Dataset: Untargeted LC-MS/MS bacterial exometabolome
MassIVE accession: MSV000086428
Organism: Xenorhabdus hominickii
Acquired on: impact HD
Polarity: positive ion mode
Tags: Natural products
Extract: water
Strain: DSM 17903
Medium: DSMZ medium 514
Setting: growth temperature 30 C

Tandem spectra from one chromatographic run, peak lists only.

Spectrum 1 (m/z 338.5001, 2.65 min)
mass | 313.1675 | 296.1382 | 278.1357 | 274.1287 | 266.1414 | 248.1337 | 245.1462 | 245.1061 | 244.1426 | 240.1036 | 227.1185 | 226.1299 | 226.1020 | 217.1089 | 209.0665 | 184.0798 | 155.0578 | 147.0767 | 139.0585 | 130.0490 | 129.0638 | 120.0398 | 111.0315 | 110.0282 | 92.9991 | 84.0315 | 83.9958 | 70.0134
Intensity | 142 | 76 | 67 | 87 | 161 | 98 | 228 | 69 | 702 | 134 | 73 | 109 | 145 | 195 | 116 | 121 | 77 | 485 | 78 | 111 | 417 | 166 | 134 | 999 | 115 | 191 | 64 | 282

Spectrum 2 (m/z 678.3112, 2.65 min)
mass | 678.3127 | 660.3008 | 533.2330 | 532.2386 | 531.2368 | 513.2247 | 505.2100 | 504.2043 | 432.1657 | 418.1855 | 414.1544 | 389.1712 | 361.1733 | 358.1288 | 357.1286 | 319.1331 | 318.1292 | 290.1177 | 261.1021 | 244.0726 | 243.0945 | 242.0909 | 233.1048 | 214.0929 | 171.0444 | 143.0449 | 120.0403 | 86.0117
Intensity | 999 | 69 | 64 | 188 | 753 | 107 | 61 | 191 | 58 | 56 | 74 | 145 | 262 | 76 | 392 | 56 | 224 | 141 | 185 | 67 | 54 | 358 | 146 | 49 | 251 | 43 | 192 | 80

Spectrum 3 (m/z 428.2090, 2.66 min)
mass | 397.1537 | 380.6582 | 380.1628 | 366.1592 | 363.1638 | 325.1392 | 316.1244 | 315.1399 | 302.1310 | 269.0862 | 266.1071 | 252.1248 | 252.0564 | 241.0906 | 237.1032 | 235.0945 | 229.1305 | 217.0924 | 199.0787 | 183.1195 | 166.0286 | 155.0554 | 116.0286 | 110.0291 | 101.0241 | 86.0462 | 83.9950 | 70.0125
Intensity | 486 | 181 | 657 | 208 | 387 | 148 | 187 | 147 | 289 | 768 | 155 | 157 | 179 | 175 | 155 | 273 | 177 | 999 | 263 | 150 | 240 | 299 | 140 | 372 | 500 | 193 | 285 | 383

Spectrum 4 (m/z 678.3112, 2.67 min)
mass | 678.3113 | 561.2308 | 533.2328 | 532.2398 | 531.2367 | 513.2277 | 504.2046 | 432.1667 | 418.1821 | 414.1552 | 389.1707 | 361.1725 | 358.1302 | 357.1286 | 319.1338 | 318.1287 | 290.1174 | 261.1036 | 244.0723 | 243.0946 | 242.0915 | 233.1040 | 214.0920 | 175.0762 | 171.0443 | 143.0442 | 120.0398 | 86.0120
Intensity | 999 | 67 | 80 | 206 | 758 | 138 | 225 | 73 | 72 | 136 | 223 | 277 | 71 | 433 | 76 | 356 | 194 | 230 | 94 | 73 | 482 | 236 | 98 | 97 | 365 | 71 | 236 | 109

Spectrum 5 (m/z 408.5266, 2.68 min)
mass | 372.1754 | 360.6789 | 355.1500 | 354.1652 | 253.1069 | 251.1298 | 245.0546 | 244.1072 | 244.0711 | 235.0962 | 227.0420 | 226.0952 | 217.0570 | 215.1132 | 199.0439 | 197.1009 | 181.0299 | 176.0866 | 166.0278 | 156.0436 | 129.0638 | 116.0287 | 110.0288 | 102.0105 | 101.0257 | 87.9916 | 86.0480 | 83.9962
Intensity | 173 | 136 | 141 | 181 | 504 | 311 | 347 | 232 | 139 | 531 | 324 | 134 | 584 | 349 | 476 | 282 | 748 | 141 | 181 | 271 | 555 | 661 | 999 | 669 | 162 | 190 | 576 | 968

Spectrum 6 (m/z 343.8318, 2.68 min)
mass | 341.1664 | 313.1700 | 288.1318 | 274.1314 | 266.1400 | 249.1122 | 248.1271 | 245.1058 | 244.1426 | 240.1043 | 231.1007 | 229.1315 | 226.1303 | 226.1065 | 217.1043 | 213.0600 | 197.0654 | 184.0765 | 163.0430 | 155.0595 | 147.0772 | 130.0480 | 129.0634 | 120.0410 | 110.0285 | 102.0105 | 84.0319 | 70.0129
Intensity | 174 | 104 | 207 | 99 | 148 | 58 | 65 | 74 | 604 | 218 | 61 | 98 | 115 | 66 | 179 | 58 | 62 | 89 | 136 | 109 | 209 | 206 | 227 | 118 | 999 | 67 | 323 | 115

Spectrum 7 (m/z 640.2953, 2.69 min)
mass | 587.2564 | 586.2488 | 585.2507 | 525.2664 | 525.2300 | 510.2674 | 509.2662 | 485.2359 | 481.2764 | 473.2310 | 472.2331 | 438.1898 | 416.1797 | 415.1743 | 397.1590 | 396.1818 | 357.1634 | 355.1456 | 339.1533 | 318.1149 | 314.1543 | 269.0867 | 268.1109 | 226.0950 | 217.0913 | 187.0777 | 171.0445 | 148.0247
Intensity | 106 | 293 | 999 | 101 | 140 | 123 | 382 | 92 | 192 | 102 | 671 | 95 | 115 | 703 | 102 | 122 | 92 | 120 | 282 | 619 | 387 | 111 | 146 | 339 | 151 | 128 | 389 | 123

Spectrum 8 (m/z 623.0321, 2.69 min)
mass | 623.0327 | 558.0134 | 541.0052 | 540.0026 | 477.9844 | 475.9872 | 457.9732 | 455.9805 | 415.9627 | 413.9671 | 395.9582 | 393.9602 | 353.9430 | 351.9460 | 331.9386 | 289.9248
Intensity | 999 | 304 | 74 | 783 | 291 | 172 | 36 | 150 | 107 | 106 | 40 | 140 | 51 | 61 | 84 | 46

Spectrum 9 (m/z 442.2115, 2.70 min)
mass | 354.1646 | 253.1081 | 251.1292 | 245.0543 | 242.1268 | 235.0954 | 231.0741 | 227.0412 | 226.0943 | 217.0573 | 215.1140 | 203.0757 | 199.0432 | 197.1014 | 185.0626 | 181.0303 | 159.0427 | 156.0431 | 141.0295 | 140.0335 | 129.0634 | 116.0285 | 110.0286 | 102.0109 | 86.0480 | 83.9956 | 74.0083 | 70.0135
Intensity | 200 | 362 | 167 | 804 | 160 | 410 | 199 | 263 | 159 | 637 | 152 | 860 | 344 | 138 | 189 | 232 | 327 | 187 | 153 | 361 | 599 | 529 | 999 | 668 | 550 | 459 | 296 | 162

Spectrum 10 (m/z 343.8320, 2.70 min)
mass | 341.1680 | 323.1551 | 313.1691 | 288.1288 | 274.1352 | 266.1383 | 249.1129 | 245.1424 | 244.1440 | 240.1040 | 231.0966 | 229.1317 | 226.1026 | 217.1065 | 184.0789 | 181.0697 | 163.0426 | 155.0623 | 147.0761 | 130.0470 | 129.0641 | 120.0410 | 116.0278 | 110.0287 | 102.0109 | 86.0479 | 84.0325 | 70.0133
Intensity | 119 | 72 | 61 | 132 | 89 | 198 | 84 | 75 | 546 | 126 | 84 | 119 | 79 | 141 | 95 | 91 | 109 | 62 | 199 | 112 | 236 | 218 | 70 | 999 | 74 | 65 | 380 | 312

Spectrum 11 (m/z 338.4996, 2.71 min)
mass | 313.1692 | 298.1354 | 274.1338 | 266.1407 | 249.1152 | 248.1288 | 245.1432 | 245.1102 | 244.1429 | 240.1098 | 231.1025 | 226.1292 | 226.1042 | 218.1134 | 217.1069 | 198.0783 | 184.0771 | 168.0806 | 155.0575 | 147.0766 | 139.0857 | 130.0478 | 129.0636 | 120.0399 | 110.0286 | 104.0092 | 84.0310 | 70.0127
Intensity | 144 | 76 | 82 | 198 | 92 | 120 | 128 | 85 | 879 | 92 | 76 | 90 | 94 | 73 | 310 | 69 | 120 | 94 | 127 | 330 | 82 | 301 | 481 | 165 | 999 | 77 | 135 | 307

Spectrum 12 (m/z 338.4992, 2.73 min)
mass | 313.1726 | 296.1427 | 274.1343 | 266.1421 | 249.1111 | 248.1273 | 245.1474 | 245.1050 | 244.1429 | 240.1053 | 226.1299 | 226.1016 | 217.1075 | 184.0817 | 161.0740 | 155.0567 | 147.0769 | 130.0473 | 129.0634 | 129.0264 | 120.0400 | 116.0296 | 110.0285 | 102.0110 | 86.0490 | 84.0319 | 83.9952 | 70.0135
Intensity | 85 | 62 | 60 | 220 | 64 | 96 | 70 | 59 | 689 | 77 | 146 | 111 | 265 | 98 | 64 | 99 | 320 | 166 | 237 | 59 | 219 | 73 | 999 | 53 | 56 | 272 | 66 | 256

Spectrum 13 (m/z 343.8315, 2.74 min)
mass | 341.1676 | 288.1339 | 274.1340 | 266.1412 | 245.1449 | 244.1431 | 240.1036 | 229.1308 | 226.1322 | 226.1026 | 217.1078 | 213.0627 | 184.0810 | 181.0663 | 155.0649 | 147.0784 | 130.0483 | 129.0636 | 120.0398 | 116.0299 | 115.0441 | 111.0331 | 110.0287 | 104.9888 | 92.9985 | 86.0488 | 84.0321 | 70.0131
Intensity | 120 | 122 | 98 | 187 | 53 | 360 | 135 | 139 | 71 | 85 | 201 | 50 | 62 | 83 | 54 | 197 | 166 | 217 | 118 | 128 | 62 | 69 | 999 | 74 | 67 | 76 | 297 | 306

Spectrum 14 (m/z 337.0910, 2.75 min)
mass | 337.0913 | 313.1688 | 266.1414 | 248.1299 | 245.1478 | 244.1427 | 240.1087 | 231.0985 | 226.1293 | 217.1074 | 184.0780 | 182.0814 | 176.0858 | 168.0794 | 155.0601 | 148.0821 | 147.0784 | 139.0844 | 130.0475 | 129.0629 | 120.0406 | 116.0283 | 110.0522 | 110.0288 | 102.0100 | 84.0320 | 83.0120 | 70.0128
Intensity | 55 | 48 | 102 | 83 | 61 | 302 | 55 | 43 | 50 | 94 | 44 | 52 | 61 | 52 | 46 | 51 | 190 | 60 | 195 | 207 | 122 | 44 | 44 | 999 | 57 | 243 | 44 | 155

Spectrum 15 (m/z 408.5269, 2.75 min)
mass | 406.6526 | 406.1554 | 397.1434 | 349.1367 | 341.1292 | 328.1079 | 321.1222 | 320.1215 | 310.0885 | 298.1594 | 298.1069 | 226.0909 | 215.1121 | 210.0836 | 197.0991 | 189.0589 | 181.0678 | 181.0285 | 169.1025 | 153.0682 | 143.0804 | 129.0632 | 116.0317 | 110.0281 | 101.0275 | 86.0483 | 86.0121 | 70.0144
Intensity | 372 | 969 | 163 | 677 | 170 | 184 | 220 | 999 | 201 | 788 | 340 | 194 | 500 | 181 | 552 | 931 | 352 | 283 | 230 | 227 | 206 | 423 | 215 | 291 | 179 | 485 | 649 | 300

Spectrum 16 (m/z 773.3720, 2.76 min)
mass | 773.3737 | 586.2903 | 585.2883 | 567.2729 | 558.2936 | 557.2903 | 540.2701 | 539.2820 | 483.2401 | 473.2012 | 472.1968 | 454.1879 | 444.2024 | 426.1905 | 415.1731 | 399.2122 | 397.1627 | 354.1906 | 341.0940 | 300.1387 | 286.1212 | 258.1241 | 243.1102 | 241.0958 | 229.1309 | 189.0575 | 187.0424 | 86.0480
Intensity | 206 | 290 | 999 | 166 | 218 | 865 | 129 | 120 | 212 | 202 | 836 | 243 | 252 | 135 | 246 | 296 | 117 | 202 | 125 | 244 | 380 | 304 | 149 | 206 | 110 | 857 | 132 | 183

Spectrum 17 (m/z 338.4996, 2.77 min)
mass | 313.1716 | 292.1559 | 266.1407 | 249.1123 | 248.1288 | 245.1458 | 245.1038 | 244.1436 | 240.1074 | 231.0979 | 226.1316 | 226.1043 | 217.1075 | 184.0773 | 182.0799 | 181.1044 | 155.0576 | 147.0771 | 139.0845 | 130.0473 | 129.0628 | 120.0409 | 110.0285 | 104.0091 | 102.0095 | 84.0327 | 83.0106 | 70.0130
Intensity | 107 | 50 | 203 | 65 | 67 | 107 | 55 | 689 | 77 | 53 | 110 | 155 | 129 | 57 | 70 | 52 | 68 | 378 | 51 | 161 | 298 | 93 | 999 | 77 | 52 | 199 | 65 | 267

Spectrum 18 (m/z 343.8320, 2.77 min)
mass | 341.1685 | 313.1725 | 288.1337 | 274.1344 | 266.1409 | 249.1095 | 244.1436 | 240.1053 | 231.1003 | 229.1282 | 226.1285 | 217.1070 | 184.1166 | 181.0672 | 175.0736 | 163.0420 | 155.0568 | 147.0773 | 130.0464 | 130.0255 | 129.0626 | 120.0404 | 110.0286 | 102.0106 | 86.0480 | 84.0328 | 83.9949 | 70.0126
Intensity | 205 | 61 | 132 | 98 | 111 | 58 | 405 | 164 | 61 | 128 | 68 | 159 | 56 | 63 | 54 | 115 | 97 | 170 | 138 | 62 | 264 | 213 | 999 | 61 | 75 | 253 | 71 | 222

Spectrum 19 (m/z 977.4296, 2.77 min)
mass | 977.4327 | 975.4493 | 792.3606 | 791.3600 | 790.3489 | 789.3452 | 771.3309 | 762.3567 | 761.3504 | 642.2737 | 604.2809 | 603.2764 | 586.2540 | 585.2544 | 575.2781 | 557.2499 | 507.2601 | 506.2600 | 504.2375 | 473.2268 | 456.2036 | 454.1464 | 399.1799 | 371.1807 | 336.1418 | 303.1118 | 286.0853 | 189.0571
Intensity | 802 | 98 | 278 | 689 | 474 | 999 | 151 | 69 | 104 | 232 | 107 | 321 | 166 | 397 | 193 | 118 | 70 | 80 | 64 | 68 | 224 | 89 | 275 | 196 | 133 | 101 | 473 | 260

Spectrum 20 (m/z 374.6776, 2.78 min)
mass | 245.1458 | 245.1069 | 244.1430 | 233.0724 | 227.1120 | 226.1305 | 217.1081 | 215.0577 | 185.0630 | 168.0518 | 167.0493 | 147.0779 | 140.0343 | 130.0491 | 129.0635 | 122.0197 | 120.0406 | 104.0090 | 102.0104 | 84.0323 | 83.9965 | 70.0126
Intensity | 158 | 109 | 999 | 220 | 53 | 109 | 287 | 42 | 336 | 63 | 742 | 366 | 55 | 97 | 119 | 50 | 84 | 114 | 66 | 66 | 76 | 128

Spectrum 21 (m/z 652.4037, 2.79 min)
mass | 440.2427 | 409.2718 | 310.1960 | 245.1104 | 244.1069 | 213.1333 | 197.1006 | 185.1348 | 169.1017 | 147.0406
Intensity | 132 | 40 | 152 | 127 | 999 | 130 | 98 | 67 | 173 | 96

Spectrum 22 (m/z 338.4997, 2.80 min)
mass | 313.1730 | 266.1409 | 249.1120 | 248.1266 | 245.1465 | 245.1069 | 244.1434 | 240.1079 | 226.1310 | 226.1037 | 217.1072 | 197.0999 | 184.0786 | 182.0819 | 155.0582 | 147.0770 | 139.0864 | 130.0467 | 129.0642 | 120.0398 | 116.0289 | 111.0318 | 110.0289 | 104.0084 | 102.0112 | 84.0316 | 83.9958 | 70.0127
Intensity | 91 | 130 | 56 | 85 | 76 | 74 | 768 | 87 | 98 | 121 | 139 | 85 | 81 | 77 | 73 | 260 | 57 | 168 | 232 | 143 | 103 | 72 | 999 | 60 | 48 | 203 | 58 | 227

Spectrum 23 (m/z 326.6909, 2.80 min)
mass | 310.1972 | 282.1988 | 245.1095 | 244.1069 | 227.0797 | 213.1337 | 211.1158 | 198.0937 | 197.1012 | 191.1206 | 186.1389 | 185.1351 | 183.1187 | 169.1012 | 147.0412 | 130.0105 | 86.0486 | 83.9956 | 72.0290 | 70.0127
Intensity | 110 | 60 | 120 | 999 | 223 | 227 | 65 | 49 | 154 | 48 | 65 | 403 | 68 | 406 | 539 | 235 | 198 | 59 | 125 | 336

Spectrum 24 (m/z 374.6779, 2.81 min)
mass | 266.1441 | 245.1443 | 245.1055 | 244.1425 | 243.1122 | 233.0721 | 226.1322 | 218.1117 | 217.1081 | 186.0661 | 185.0625 | 168.0515 | 167.0490 | 147.0772 | 130.0473 | 129.0630 | 120.0403 | 116.0272 | 110.0288 | 104.0087 | 102.0098 | 86.0495 | 84.0327 | 83.9959 | 70.0128
Intensity | 46 | 135 | 150 | 999 | 42 | 196 | 72 | 50 | 241 | 44 | 392 | 95 | 620 | 252 | 120 | 252 | 75 | 49 | 81 | 133 | 97 | 51 | 73 | 78 | 122

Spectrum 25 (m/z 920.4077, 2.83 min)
mass | 920.4082 | 790.3503 | 789.3444 | 771.3331 | 762.3527 | 761.3526 | 735.3411 | 734.3399 | 643.2802 | 642.2718 | 604.2817 | 603.2791 | 586.2559 | 585.2501 | 575.2835 | 557.2579 | 473.2274 | 472.1632 | 456.2031 | 454.1512 | 400.1826 | 399.1778 | 371.1810 | 303.1143 | 287.0892 | 286.0844 | 279.1149 | 132.0281
Intensity | 791 | 373 | 999 | 111 | 100 | 129 | 272 | 891 | 90 | 266 | 114 | 373 | 179 | 546 | 206 | 137 | 92 | 114 | 211 | 102 | 112 | 434 | 271 | 98 | 138 | 766 | 107 | 122

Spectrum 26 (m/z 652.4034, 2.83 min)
mass | 440.2423 | 337.0890 | 310.1960 | 245.1087 | 244.1072 | 213.1333 | 197.0998 | 185.1342 | 169.1015 | 147.0413
Intensity | 96 | 84 | 180 | 130 | 999 | 118 | 102 | 71 | 164 | 111

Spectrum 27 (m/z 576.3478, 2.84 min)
mass | 576.3497 | 461.2823 | 439.2804 | 327.1968 | 326.1917 | 314.1563 | 266.1059 | 252.1335 | 251.1285 | 244.1078 | 235.0930 | 229.1308 | 224.1334 | 223.1301 | 217.0925 | 212.1203 | 211.1176 | 206.1028 | 184.1231 | 183.1190 | 178.1030 | 138.0292 | 129.0614 | 116.0285 | 110.0285 | 86.0484
Intensity | 172 | 127 | 66 | 42 | 404 | 126 | 73 | 103 | 748 | 100 | 74 | 161 | 199 | 999 | 159 | 128 | 702 | 49 | 55 | 525 | 142 | 97 | 55 | 122 | 410 | 47

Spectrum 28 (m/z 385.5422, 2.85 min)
mass | 373.7285 | 363.6659 | 363.1656 | 339.2298 | 330.1785 | 315.1388 | 266.1040 | 259.1164 | 244.1057 | 237.1039 | 235.0971 | 231.1022 | 227.0791 | 217.0943 | 211.1198 | 207.0962 | 183.1185 | 181.0658 | 155.0574 | 147.0384 | 130.0088 | 129.0630 | 111.0321 | 110.0286 | 101.0260 | 86.0483 | 83.9967 | 70.0125
Intensity | 56 | 99 | 125 | 66 | 59 | 58 | 341 | 109 | 73 | 55 | 278 | 113 | 99 | 108 | 54 | 53 | 109 | 59 | 168 | 68 | 112 | 67 | 61 | 999 | 107 | 112 | 137 | 177

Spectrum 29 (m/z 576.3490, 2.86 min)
mass | 576.3486 | 462.2805 | 461.2764 | 439.2844 | 327.1964 | 326.1934 | 314.1542 | 252.1318 | 251.1280 | 244.1049 | 235.0954 | 229.1330 | 224.1338 | 223.1303 | 217.0910 | 212.1229 | 211.1175 | 206.1015 | 184.1241 | 183.1190 | 178.1030 | 138.0296 | 116.0295 | 110.0287
Intensity | 201 | 41 | 134 | 47 | 70 | 395 | 121 | 116 | 718 | 65 | 66 | 73 | 121 | 999 | 102 | 103 | 696 | 42 | 61 | 583 | 188 | 98 | 90 | 475

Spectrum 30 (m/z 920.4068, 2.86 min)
mass | 920.4072 | 790.3493 | 789.3412 | 771.3282 | 761.3590 | 735.3422 | 734.3367 | 642.2642 | 604.2692 | 603.2749 | 585.2473 | 576.2885 | 575.2772 | 560.2197 | 557.2582 | 527.2717 | 473.2383 | 463.1961 | 459.1612 | 456.1995 | 454.1504 | 413.1572 | 399.1759 | 371.1785 | 346.0746 | 303.1160 | 287.0866 | 286.0848
Intensity | 665 | 249 | 999 | 128 | 127 | 236 | 716 | 217 | 103 | 449 | 501 | 116 | 129 | 199 | 167 | 112 | 113 | 221 | 264 | 214 | 139 | 115 | 512 | 322 | 467 | 178 | 122 | 859
